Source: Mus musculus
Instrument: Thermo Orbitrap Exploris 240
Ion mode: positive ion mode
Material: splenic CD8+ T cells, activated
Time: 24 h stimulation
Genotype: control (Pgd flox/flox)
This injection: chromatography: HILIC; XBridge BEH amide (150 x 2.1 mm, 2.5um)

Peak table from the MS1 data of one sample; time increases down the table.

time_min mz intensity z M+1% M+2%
1.19 223.192 2.5e5 - - -
1.19 251.223 2.2e5 - - -
1.19 139.126 8.6e4 - - -
1.19 157.129 5.5e4 - - -
1.36 157.136 9.9e4 - - -
1.36 195.126 7.9e4 - - -
1.36 139.125 6.8e4 - - -
1.57 227.658 1.9e5 - - -
1.65 144.982 5.3e5 - - -
1.82 371.352 3.0e5 1 23 -
1.82 389.362 1.3e5 1 23 -
1.84 491.292 2.0e5 1 31 -
1.84 536.350 1.2e5 1 31 -
1.84 388.378 7.2e4 - - -
1.86 143.154 3.0e5 - - -
1.86 486.346 2.7e5 1 24 -
1.86 251.223 2.1e5 1 11 -
1.86 223.191 2.1e5 1 10 -
1.86 125.107 1.8e5 - - -
1.86 144.138 1.7e5 - - -
1.86 548.386 1.3e5 1 30 -
1.86 268.212 1.0e5 - - -
1.86 684.450 6.0e4 1 33 -
1.86 226.191 4.9e4 - - -
1.86 532.306 3.9e4 - - -
1.86 514.376 3.8e4 - - -
1.88 520.355 4.4e5 1 32 -
1.88 625.413 1.8e5 1 38 -
1.88 532.328 1.5e5 1 48 -
1.88 238.228 1.1e5 - - -
1.88 629.444 7.8e4 1 37 -
1.88 597.382 7.6e4 1 38 -
1.88 229.191 6.8e4 - - -
1.88 228.207 6.7e4 - - -
1.88 183.168 6.6e4 - - -
1.88 312.238 6.5e4 - - -
1.88 224.175 5.9e4 - - -
1.88 702.534 5.4e4 - - -
1.88 211.180 5.4e4 - - -
1.88 169.170 5.0e4 - - -
1.89 601.414 6.6e5 1 36 51
1.89 492.324 4.6e5 1 33 6
1.89 645.441 3.2e5 1 43 8
1.89 566.303 2.6e5 1 25 -
1.89 716.513 1.8e5 1 45 -
1.89 670.471 1.5e5 1 39 -
1.89 602.397 1.5e5 - - -
1.89 674.503 1.4e5 1 42 -
1.89 617.408 1.3e5 1 33 -
1.89 436.342 1.2e5 1 31 -
1.89 698.503 1.2e5 1 43 -
1.89 440.268 1.1e5 1 23 -
1.89 484.331 1.1e5 - - -
1.89 508.318 8.6e4 - - -
1.89 642.439 8.1e4 - - -
1.89 718.529 8.0e4 1 51 -
1.89 475.297 6.7e4 - - -
1.89 668.456 6.5e4 1 48 -
1.89 300.184 6.4e4 - - -
1.89 659.466 5.2e4 - - -
1.89 659.492 5.1e4 - - -
1.89 389.257 5.0e4 - - -
1.89 743.560 5.0e4 - - -
1.89 525.253 4.2e4 - - -
1.89 594.335 4.2e4 - - -
1.89 690.498 3.8e4 - - -
1.91 604.413 7.0e5 1 39 8
1.91 576.382 6.8e5 1 37 7
1.91 256.175 6.2e5 1 9 -
1.91 677.502 4.8e5 1 44 9
1.91 618.440 3.8e5 1 36 7
1.91 605.444 3.3e5 1 40 -
1.91 649.471 2.9e5 1 47 -
1.91 509.279 2.9e5 1 34 -
1.91 590.408 2.3e5 1 37 -
1.91 574.366 2.0e5 1 34 -
1.91 487.297 2.0e5 1 32 -
1.91 644.455 1.8e5 1 38 77
1.91 688.482 1.8e5 1 50 -
1.91 135.102 1.7e5 - - -
1.91 152.128 1.1e5 - - -
1.91 577.414 7.8e4 - - -
1.91 212.149 7.4e4 - - -
1.91 227.660 7.1e4 - - -
1.91 533.379 6.2e4 - - -
1.91 358.241 6.2e4 - - -
1.91 177.112 6.1e4 - - -
1.91 133.090 6.1e4 - - -
1.91 560.415 5.7e4 - - -
1.91 672.488 5.6e4 - - -
1.91 662.465 5.2e4 1 39 -
1.91 139.127 5.0e4 - - -
1.91 671.455 4.5e4 - - -
1.91 621.440 4.4e4 - - -
1.91 675.487 4.3e4 - - -
1.91 386.363 4.3e4 - - -
1.91 610.333 4.2e4 - - -
1.93 432.280 1.0e5 1 16 -
1.93 632.268 4.6e4 - - -
1.93 189.138 4.4e4 - - -
